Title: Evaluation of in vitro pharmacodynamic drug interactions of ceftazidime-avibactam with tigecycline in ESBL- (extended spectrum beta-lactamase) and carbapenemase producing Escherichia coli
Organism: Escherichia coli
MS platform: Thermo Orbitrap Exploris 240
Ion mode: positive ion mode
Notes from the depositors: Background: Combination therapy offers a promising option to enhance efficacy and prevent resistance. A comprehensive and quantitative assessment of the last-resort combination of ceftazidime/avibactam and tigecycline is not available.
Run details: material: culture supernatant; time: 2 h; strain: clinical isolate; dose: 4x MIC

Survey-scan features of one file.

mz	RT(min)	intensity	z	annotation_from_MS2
132.102	7.74	2.1e7	-
214.130	7.77	7.6e7	1	C8H16N5O2+
219.134	7.77	6.6e7	1
258.156	7.80	7.9e7	1	C10H20N5O3+
214.130	7.80	3.1e7	1	C8H16N5O2+
122.081	7.80	1.4e7	-
221.095	7.81	1.5e7	1
414.235	7.83	1.2e7	1
270.156	7.84	5.3e7	1
213.123	7.86	1.5e7	-	C10H17N2O3+
116.070	7.91	7.3e7	-
401.287	7.91	2.3e7	1	C18H37N6O4+
360.213	7.92	3.9e7	1
189.123	7.92	3.1e7	1
251.106	7.94	3.0e7	1	C9H19N2O4S+
373.281	7.97	1.4e7	1
122.081	7.97	1.2e7	-
295.129	7.98	1.7e7	1
187.108	8.00	4.5e8	1
188.111	8.00	3.9e7	1
70.065	8.00	1.8e7	-
358.197	8.00	1.7e7	1
175.108	8.00	1.1e7	1	C7H15N2O3+
219.134	8.07	5.0e7	1
192.087	8.12	2.2e7	1	C7H14NO5+
116.071	8.15	4.2e7	1
132.102	8.15	1.2e7	-	C6H14NO2+
243.134	8.17	9.3e6	-	C11H19N2O4+
279.137	8.17	8.5e6	1	C11H23N2O4S+
261.144	8.18	2.6e7	1
189.123	8.18	1.7e7	1
186.124	8.18	9.7e6	1	C8H16N3O2+
488.872	8.25	8.7e6	1
420.885	8.26	1.1e7	-
566.888	8.26	1.1e7	1
226.951	8.28	9.0e7	1
90.977	8.28	3.5e7	1
158.964	8.28	2.5e7	1
430.914	8.28	2.3e7	1
362.926	8.28	1.7e7	1
498.901	8.28	1.4e7	1
82.945	8.32	8.6e6	-
216.923	8.34	2.8e7	1
80.948	8.42	2.5e7	-
357.213	8.54	1.0e7	1	C16H29N4O5+
243.134	8.57	8.5e6	1	C11H19N2O4+
116.070	8.58	4.8e7	-
219.134	8.58	1.7e7	1	C9H19N2O4+
122.081	8.61	1.2e7	-
267.109	8.63	1.3e7	1
295.129	8.65	9.0e6	1
187.108	8.66	8.8e7	1
116.071	8.69	5.2e7	-
132.102	8.69	1.8e7	-	C6H14NO2+
118.086	8.69	9.8e6	-
166.086	8.69	8.6e6	1	C9H12NO2+
118.086	8.74	8.9e6	1
269.161	8.77	2.2e8	1
175.108	8.77	1.3e7	1
132.065	8.80	1.7e7	1
344.181	8.83	5.9e7	1
132.065	8.83	2.5e7	1
247.129	8.83	2.2e7	1	C10H19N2O5+
122.081	8.83	1.7e7	-
366.213	8.83	1.1e7	1
118.086	8.86	8.6e6	-
244.140	8.88	5.8e7	1	C9H18N5O3+
90.055	8.89	6.8e7	-
205.118	8.89	4.3e7	1
132.077	8.89	1.5e7	1
283.126	8.93	1.4e7	1	C11H20N2NaO5+
90.055	8.94	8.1e7	1
104.071	8.96	6.4e7	-	C4H10NO2+
122.081	8.97	1.4e9	-
122.078	9.00	1.2e7	-
381.247	9.00	8.9e6	1
359.265	9.02	1.4e8	1
104.070	9.02	1.3e8	1	C4H10NO2+
123.084	9.02	8.1e7	1
122.081	9.03	1.8e9	1
261.144	9.03	1.6e8	1	C11H21N2O5+
385.256	9.03	9.5e6	1	C17H33N6O4+
120.065	9.07	7.0e7	-	C4H10NO3+
315.166	9.08	1.0e7	1	C13H23N4O5+
344.181	9.08	9.9e6	1
217.118	9.11	1.4e8	1
120.065	9.11	9.9e7	1	C4H10NO3+
74.060	9.11	2.8e7	1
102.055	9.11	2.0e7	1
116.071	9.17	4.2e7	1
122.081	9.19	7.3e8	-
261.144	9.21	1.6e8	1	C11H21N2O5+
265.122	9.22	1.6e7	1
132.065	9.24	9.0e6	1
120.065	9.25	2.9e7	-	C4H10NO3+
122.081	9.28	2.1e8	-
230.113	9.28	1.3e7	1	C9H16N3O4+
132.102	9.33	1.6e7	-	C6H14NO2+
166.086	9.33	8.4e6	-
116.071	9.35	4.4e7	-
366.213	9.35	2.6e7	1
366.169	9.36	1.4e7	1	C14H28N3O6S+
90.055	9.38	9.2e6	-
216.134	9.39	4.9e7	1	C9H18N3O3+
118.086	9.39	8.6e6	-
166.086	9.39	8.5e6	-
267.109	9.41	4.2e7	1
122.081	9.45	1.1e8	-
286.151	9.45	7.7e7	1	C11H20N5O4+
166.053	9.45	2.4e7	1
451.266	9.45	1.2e7	1
104.071	9.48	8.3e6	-	C4H10NO2+
173.092	9.50	6.4e7	1
229.118	9.51	2.1e7	1	C10H17N2O4+
357.250	9.51	1.1e7	1
120.065	9.53	1.4e7	-	threonine, C4H9NO3 [M+H]+
247.129	9.53	1.0e7	1
122.081	9.54	1.1e8	-
227.655	9.61	1.5e7	-
166.086	9.62	8.4e6	-	C9H12NO2+
279.101	9.65	5.5e7	1
227.655	9.65	1.8e7	2
122.081	9.67	1.2e8	1
263.106	9.67	3.6e7	1	C10H19N2O4S+
454.302	9.72	5.3e7	1	C22H40N5O5+
258.145	9.75	1.4e8	1	C11H20N3O4+
116.071	9.76	4.4e7	-
287.117	9.78	3.0e7	1	C11H19N4O3S+
76.039	9.79	1.7e7	1
387.271	9.81	1.6e8	1
193.132	9.81	3.3e7	2
370.208	9.81	2.0e7	1
340.198	9.81	2.0e7	1	C15H26N5O4+
385.256	9.82	7.9e7	1	C17H33N6O4+
398.203	9.82	1.0e7	1
286.151	9.90	1.1e8	1	C11H20N5O4+
359.265	9.90	2.1e7	1
348.176	9.90	1.4e7	1	C14H26N3O7+
122.081	9.92	6.9e7	-
371.240	9.96	1.7e7	1
132.102	10.01	1.7e7	-
166.086	10.01	8.7e6	-	C9H12NO2+
122.081	10.03	7.1e7	1
116.071	10.03	4.3e7	-
247.129	10.06	2.2e8	1
132.102	10.09	1.7e7	-
255.145	10.10	4.4e7	1	C11H19N4O3+
291.097	10.10	8.2e6	1	C14H15N2O5+
357.249	10.16	7.8e7	1
203.103	10.16	1.1e7	1
166.086	10.21	8.4e6	-	C9H12NO2+
244.129	10.23	8.8e6	1
269.161	10.30	3.0e8	1
311.124	10.30	2.5e7	1
245.113	10.32	2.6e8	1	C10H17N2O5+
258.145	10.32	5.7e7	1	C11H20N3O4+
334.161	10.37	9.4e6	-	C13H24N3O7+
398.203	10.38	4.9e7	1
340.198	10.40	1.4e7	1	C15H26N5O4+
116.071	10.41	3.7e7	-
322.187	10.43	1.0e8	1
122.081	10.43	5.0e7	-
454.302	10.44	1.2e7	1	C22H40N5O5+
326.182	10.55	1.3e7	1
122.081	10.57	5.2e7	-
116.071	10.58	3.7e7	-
331.234	10.67	1.9e7	1
322.187	10.69	9.0e7	1
288.203	10.74	3.0e8	1
116.071	10.78	3.5e7	-
437.251	10.78	1.8e7	1
186.124	10.81	2.7e7	2
132.102	10.81	1.5e7	-
371.240	10.83	8.0e7	1
116.071	10.83	3.7e7	-
166.086	10.83	8.5e6	1	C9H12NO2+
373.256	10.86	4.1e7	1
148.060	10.88	3.5e8	1	glutamic acid, C5H9NO4 [M+H]+
130.050	10.89	7.0e7	1
122.081	10.89	3.5e7	-
84.044	10.89	2.5e7	-	C4H6NO+
130.050	10.91	8.0e7	1	C5H8NO3+
102.055	10.91	2.0e7	1
148.060	10.94	5.4e8	1	C5H10NO4+
130.050	10.94	1.1e8	1	C5H8NO3+
84.044	10.94	3.6e7	1	C4H6NO+
102.055	10.94	2.8e7	1
116.071	10.97	2.7e7	-
294.181	10.98	9.7e7	1	C15H24N3O3+
260.197	11.00	4.0e8	1	H-Lys-Leu-OH, C12H25N3O3 [M+H]+
287.117	11.00	1.4e7	1
122.081	11.09	3.6e7	-
116.071	11.09	3.3e7	-
370.208	11.14	1.1e7	1
122.081	11.22	3.9e7	-
116.071	11.22	3.3e7	-
288.203	11.23	1.8e8	1
116.071	11.25	3.3e7	-
116.071	11.31	3.2e7	-
389.251	11.34	1.8e7	1
